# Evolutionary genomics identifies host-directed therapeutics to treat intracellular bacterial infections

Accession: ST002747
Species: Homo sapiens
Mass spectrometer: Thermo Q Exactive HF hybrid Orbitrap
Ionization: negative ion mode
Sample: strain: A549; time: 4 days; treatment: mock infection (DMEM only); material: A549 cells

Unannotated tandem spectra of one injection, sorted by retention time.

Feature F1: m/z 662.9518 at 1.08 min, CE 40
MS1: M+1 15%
# TOP [50-100%]
175.8785, 221.9349, 425.3288, 279.5607, 114.7496, 92.5618, 207.7227, 55.5018, 253.3534, 50.7575, 88.4963, 63.7031, 210.4353

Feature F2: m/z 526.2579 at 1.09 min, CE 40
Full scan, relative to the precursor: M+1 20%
# TOP [50-100%]
301.2188
# HIGH [15-50%]
301.7786, 140.0112, 78.9583, 126.9262, 190.7890, 379.2234, 150.9285, 281.2639

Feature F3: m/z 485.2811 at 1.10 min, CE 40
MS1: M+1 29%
# TOP [50-100%]
485.2826
# MID [4-15%]
469.2522, 62.9629, 96.9593
# LOW [0-4%]
53.9200, 301.7802, 233.1654, 67.0134

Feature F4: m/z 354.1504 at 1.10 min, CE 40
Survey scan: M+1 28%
# TOP [50-100%]
99.9247, 354.1506
# HIGH [15-50%]
301.7945
# MID [4-15%]
115.9195, 272.2342, 309.3284

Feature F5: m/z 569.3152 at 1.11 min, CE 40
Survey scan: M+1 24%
# TOP [50-100%]
485.2823
# HIGH [15-50%]
301.7941
# MID [4-15%]
100.0002, 452.9693, 115.8589, 126.0881, 293.2323

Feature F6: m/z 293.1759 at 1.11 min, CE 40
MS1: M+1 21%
# TOP [50-100%]
221.1539, 293.1786, 193.1588, 236.1044, 220.1458
# HIGH [15-50%]
136.0886, 192.1154, 249.1871, 96.9591
# MID [4-15%]
229.8419, 255.3132

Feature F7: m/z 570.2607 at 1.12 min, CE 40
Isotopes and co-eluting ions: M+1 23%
# TOP [50-100%]
485.2822
# HIGH [15-50%]
570.2584, 486.2867
# MID [4-15%]
301.7987, 469.2530, 62.9629, 53.9200, 176.8082
# LOW [0-4%]
512.4261, 65.0902

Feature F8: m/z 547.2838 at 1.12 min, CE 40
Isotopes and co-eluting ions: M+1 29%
# TOP [50-100%]
485.2820
# HIGH [15-50%]
301.7913, 220.1538
# MID [4-15%]
529.3445, 327.9309

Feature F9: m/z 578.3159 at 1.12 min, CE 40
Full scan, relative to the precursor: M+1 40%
# TOP [50-100%]
485.2832
# MID [4-15%]
469.2527, 301.7941, 281.3503, 533.0418, 193.1687

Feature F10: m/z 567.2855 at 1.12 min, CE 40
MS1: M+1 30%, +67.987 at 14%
# TOP [50-100%]
485.2827
# MID [4-15%]
469.2541, 301.7738
# LOW [0-4%]
53.9200, 301.8107

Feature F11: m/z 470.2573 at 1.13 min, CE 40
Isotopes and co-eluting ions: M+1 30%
# TOP [50-100%]
470.2548
# HIGH [15-50%]
301.7993, 454.2171, 230.1961, 373.9823, 98.9629, 151.0226, 424.5225, 60.9038

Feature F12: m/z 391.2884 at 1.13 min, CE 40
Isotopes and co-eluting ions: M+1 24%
# TOP [50-100%]
59.0126
# MID [4-15%]
301.7729, 301.8170
# LOW [0-4%]
365.1993, 53.9655

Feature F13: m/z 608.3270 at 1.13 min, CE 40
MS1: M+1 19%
# TOP [50-100%]
485.2828
# MID [4-15%]
301.7842, 486.2892, 62.9632, 421.3079, 122.0349, 526.4276, 311.3822, 53.9201, 296.0880, 257.0121, 127.1051

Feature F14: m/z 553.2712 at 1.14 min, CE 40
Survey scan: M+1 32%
# TOP [50-100%]
485.2820
# MID [4-15%]
254.2224, 253.2173, 469.2519, 479.2976, 301.8059, 53.9199, 138.8917, 196.8475, 533.6635
# LOW [0-4%]
253.1894, 59.0128, 259.8519

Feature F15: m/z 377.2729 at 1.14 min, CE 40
# TOP [50-100%]
301.7890
# HIGH [15-50%]
55.8887, 109.5657, 76.7369, 164.8253
# MID [4-15%]
52.0530, 124.8276, 189.6416

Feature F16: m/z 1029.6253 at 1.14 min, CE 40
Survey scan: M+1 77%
# TOP [50-100%]
485.2821
# MID [4-15%]
469.2501
# LOW [0-4%]
301.7833

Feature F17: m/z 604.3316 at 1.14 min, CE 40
# TOP [50-100%]
485.2817
# MID [4-15%]
301.8037, 155.9167, 336.0339, 66.0218

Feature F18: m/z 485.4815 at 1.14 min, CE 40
# TOP [50-100%]
469.2507, 62.9629
# HIGH [15-50%]
53.9196, 280.1225, 421.3128, 78.9579
# MID [4-15%]
53.9229, 301.7886, 428.2115, 470.2560

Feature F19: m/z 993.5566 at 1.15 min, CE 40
# TOP [50-100%]
485.2829
# HIGH [15-50%]
993.5552
# MID [4-15%]
469.2491, 78.9576, 301.7885

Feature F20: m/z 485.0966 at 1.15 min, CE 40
# TOP [50-100%]
469.2512, 62.9628
# HIGH [15-50%]
53.9195, 421.3121, 280.1234, 78.9577, 53.9228, 301.7979
# MID [4-15%]
470.2598, 428.2108

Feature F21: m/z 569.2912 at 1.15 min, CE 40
# TOP [50-100%]
485.2827
# MID [4-15%]
469.2519, 487.2890
# LOW [0-4%]
301.8061, 62.9630, 53.9198, 78.9579

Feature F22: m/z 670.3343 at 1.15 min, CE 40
# TOP [50-100%]
485.2812
# HIGH [15-50%]
301.7873
# MID [4-15%]
363.4464, 102.1415, 150.0338, 90.0738

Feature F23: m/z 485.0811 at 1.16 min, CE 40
# TOP [50-100%]
469.2509
# HIGH [15-50%]
62.9628, 53.9195, 78.9579, 280.1230, 421.3105, 53.9229, 301.7798
# MID [4-15%]
326.0000, 413.1910

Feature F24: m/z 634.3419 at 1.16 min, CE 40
# TOP [50-100%]
485.2831
# MID [4-15%]
301.8027, 469.2528, 227.2254, 68.9152, 301.7688, 355.8083, 241.1720, 91.0486, 93.1277

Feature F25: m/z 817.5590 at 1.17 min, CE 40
# TOP [50-100%]
485.2825
# HIGH [15-50%]
301.8059, 789.8285, 78.9798, 166.8992, 71.8876

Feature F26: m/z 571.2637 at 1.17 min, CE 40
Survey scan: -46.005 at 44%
# TOP [50-100%]
486.2867
# HIGH [15-50%]
571.2603
# MID [4-15%]
487.2900, 301.7814, 549.4146, 62.9629, 221.2440, 359.0092, 88.1241, 67.0194

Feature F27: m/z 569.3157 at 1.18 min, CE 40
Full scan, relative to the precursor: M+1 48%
# TOP [50-100%]
485.2820
# MID [4-15%]
301.7997, 117.0186, 171.8856, 218.2271, 321.2611, 100.0925, 70.0870

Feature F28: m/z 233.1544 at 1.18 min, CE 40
# TOP [50-100%]
233.1544
# HIGH [15-50%]
59.0125
# MID [4-15%]
214.9150, 204.1686
# LOW [0-4%]
50.0212

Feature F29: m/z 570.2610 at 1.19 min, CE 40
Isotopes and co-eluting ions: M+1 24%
# TOP [50-100%]
485.2821
# HIGH [15-50%]
570.2590, 486.2885
# MID [4-15%]
301.7893, 62.9629, 349.6522, 66.0314, 199.8855, 79.0625

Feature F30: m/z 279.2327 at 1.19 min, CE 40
# TOP [50-100%]
279.2331
# MID [4-15%]
93.9589, 66.0553, 134.9972

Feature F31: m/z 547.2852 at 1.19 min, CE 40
# TOP [50-100%]
301.7980
# HIGH [15-50%]
419.5500, 282.0963, 77.1536, 62.0151

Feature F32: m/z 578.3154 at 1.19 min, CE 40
# TOP [50-100%]
301.7869, 485.2831
# HIGH [15-50%]
134.9693, 233.8894, 158.9751, 141.9324, 129.9800, 78.0641, 104.0864

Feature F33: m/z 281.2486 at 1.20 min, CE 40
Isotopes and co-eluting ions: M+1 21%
# TOP [50-100%]
281.2486
# LOW [0-4%]
197.3472

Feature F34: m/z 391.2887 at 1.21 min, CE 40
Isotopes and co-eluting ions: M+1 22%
# TOP [50-100%]
59.0125
# MID [4-15%]
331.2684
# LOW [0-4%]
93.0519

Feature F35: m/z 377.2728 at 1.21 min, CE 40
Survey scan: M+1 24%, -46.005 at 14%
# TOP [50-100%]
301.7973
# HIGH [15-50%]
146.1022, 167.9226, 52.9018, 224.7898, 66.9833

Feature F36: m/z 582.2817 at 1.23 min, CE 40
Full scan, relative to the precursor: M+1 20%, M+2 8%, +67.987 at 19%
# TOP [50-100%]
303.2329
# HIGH [15-50%]
500.2781, 301.7716, 301.8076, 310.3697, 380.3973
# MID [4-15%]
275.0612, 471.4824

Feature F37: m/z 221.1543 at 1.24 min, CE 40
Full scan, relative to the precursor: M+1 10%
# TOP [50-100%]
221.1543
# LOW [0-4%]
59.0127, 179.8294, 100.1283, 203.2425

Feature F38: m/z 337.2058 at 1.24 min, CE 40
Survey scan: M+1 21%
# TOP [50-100%]
337.2051, 96.9590
# MID [4-15%]
301.7929, 79.9564, 260.1759, 320.8846, 122.9745, 106.0444

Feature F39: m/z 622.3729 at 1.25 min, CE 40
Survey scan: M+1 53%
# TOP [50-100%]
255.2330, 301.7833, 83.0491, 159.0656
# HIGH [15-50%]
616.9342, 92.8977, 125.0236

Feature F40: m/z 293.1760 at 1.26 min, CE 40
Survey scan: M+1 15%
# TOP [50-100%]
221.1538, 293.1768, 236.1045, 193.1586
# HIGH [15-50%]
220.1463, 136.0888, 192.1153, 249.1861, 96.9590
# MID [4-15%]
177.0915, 279.0707, 215.7665

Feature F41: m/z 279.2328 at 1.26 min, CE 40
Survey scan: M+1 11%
# TOP [50-100%]
279.2332
# MID [4-15%]
249.0169, 73.3523, 174.5725

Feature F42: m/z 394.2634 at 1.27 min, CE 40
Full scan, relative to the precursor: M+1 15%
# TOP [50-100%]
61.9873, 301.7969
# HIGH [15-50%]
139.0579, 58.9195

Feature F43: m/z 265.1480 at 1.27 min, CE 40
# TOP [50-100%]
96.9589, 265.1479
# MID [4-15%]
209.2418, 183.7419, 74.3410

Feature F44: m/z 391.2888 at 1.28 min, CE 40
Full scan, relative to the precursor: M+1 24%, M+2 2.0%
# TOP [50-100%]
59.0125
# MID [4-15%]
301.7884
# LOW [0-4%]
188.1689, 289.2617, 66.0977

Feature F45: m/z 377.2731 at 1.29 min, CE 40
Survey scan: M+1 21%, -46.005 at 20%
# TOP [50-100%]
268.1554, 185.9540, 101.5065, 66.6032, 289.4477

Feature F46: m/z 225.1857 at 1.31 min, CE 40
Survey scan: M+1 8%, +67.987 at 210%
# TOP [50-100%]
225.1856
# MID [4-15%]
210.8521, 149.9563, 138.9024

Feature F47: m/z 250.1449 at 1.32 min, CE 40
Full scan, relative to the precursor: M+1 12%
# TOP [50-100%]
250.1445
# LOW [0-4%]
229.6023, 131.3070, 145.1422

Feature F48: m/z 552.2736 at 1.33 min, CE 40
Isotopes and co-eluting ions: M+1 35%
# TOP [50-100%]
327.2341, 267.2333
# HIGH [15-50%]
191.0436, 301.7861, 283.2421, 475.7413, 242.0420, 78.9576, 99.9723, 153.8264

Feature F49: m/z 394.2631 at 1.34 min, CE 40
# TOP [50-100%]
61.9873, 62.3004, 150.4201, 84.5316, 55.0939, 87.9593, 65.7478, 104.6221, 69.2011, 91.7334, 107.2231, 56.7521

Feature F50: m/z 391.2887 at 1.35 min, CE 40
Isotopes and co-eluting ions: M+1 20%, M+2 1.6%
# TOP [50-100%]
59.0125
# MID [4-15%]
301.7822

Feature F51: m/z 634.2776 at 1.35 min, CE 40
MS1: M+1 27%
# TOP [50-100%]
301.7975, 552.2750, 327.2316, 425.4070, 599.8655
# HIGH [15-50%]
255.9478, 471.2315

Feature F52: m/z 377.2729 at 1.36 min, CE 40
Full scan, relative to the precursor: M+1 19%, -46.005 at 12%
# TOP [50-100%]
301.7789, 158.4758, 75.6035, 113.1028, 52.6470, 67.6639
# HIGH [15-50%]
78.7902

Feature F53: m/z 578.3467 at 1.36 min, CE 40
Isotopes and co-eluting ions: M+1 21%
# TOP [50-100%]
279.2340
# HIGH [15-50%]
301.8027, 232.1422, 504.3087, 519.4654, 87.9842, 492.5519, 325.2843, 325.7755

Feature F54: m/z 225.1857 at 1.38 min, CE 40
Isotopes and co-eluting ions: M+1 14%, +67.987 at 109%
# TOP [50-100%]
225.1856
# LOW [0-4%]
64.7505, 105.1080, 110.6219, 128.5494, 57.0015, 71.2237, 98.5468, 91.2792

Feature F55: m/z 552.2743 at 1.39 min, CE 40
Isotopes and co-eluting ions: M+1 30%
# TOP [50-100%]
327.2328, 301.8022
# HIGH [15-50%]
78.9581, 283.2430, 140.0105, 301.7654, 242.0450
# MID [4-15%]
50.0406

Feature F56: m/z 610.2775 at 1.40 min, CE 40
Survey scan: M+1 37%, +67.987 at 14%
# TOP [50-100%]
303.2325, 528.2732, 301.7809
# HIGH [15-50%]
78.9579, 584.6895, 514.5932, 371.2340, 108.1091

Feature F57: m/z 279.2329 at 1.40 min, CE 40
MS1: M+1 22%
# TOP [50-100%]
279.2332
# MID [4-15%]
62.0147, 121.9076, 104.0202

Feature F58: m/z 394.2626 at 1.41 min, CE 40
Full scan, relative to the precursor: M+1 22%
# TOP [50-100%]
61.9873, 301.7852
# HIGH [15-50%]
153.0370, 384.3874

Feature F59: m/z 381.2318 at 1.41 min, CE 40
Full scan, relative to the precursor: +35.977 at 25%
# TOP [50-100%]
381.2309
# HIGH [15-50%]
96.9593, 301.7999
# MID [4-15%]
187.9089

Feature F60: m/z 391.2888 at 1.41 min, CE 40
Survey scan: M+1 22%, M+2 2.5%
# TOP [50-100%]
59.0125
# MID [4-15%]
301.8025
# LOW [0-4%]
331.2686

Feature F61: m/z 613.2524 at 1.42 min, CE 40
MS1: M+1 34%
# TOP [50-100%]
301.7946, 61.9872
# HIGH [15-50%]
303.2302, 601.9293, 540.3665, 305.7503, 176.9780, 154.1908, 82.0524, 85.8735

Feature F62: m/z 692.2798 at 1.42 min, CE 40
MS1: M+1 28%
# TOP [50-100%]
301.7902, 303.2350, 528.2744, 605.0099, 590.7419
# HIGH [15-50%]
488.9892, 142.0594, 184.1775, 239.2139, 135.0160

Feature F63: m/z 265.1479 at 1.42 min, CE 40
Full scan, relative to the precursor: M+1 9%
# TOP [50-100%]
265.1479, 96.9589
# MID [4-15%]
109.9113, 168.9196
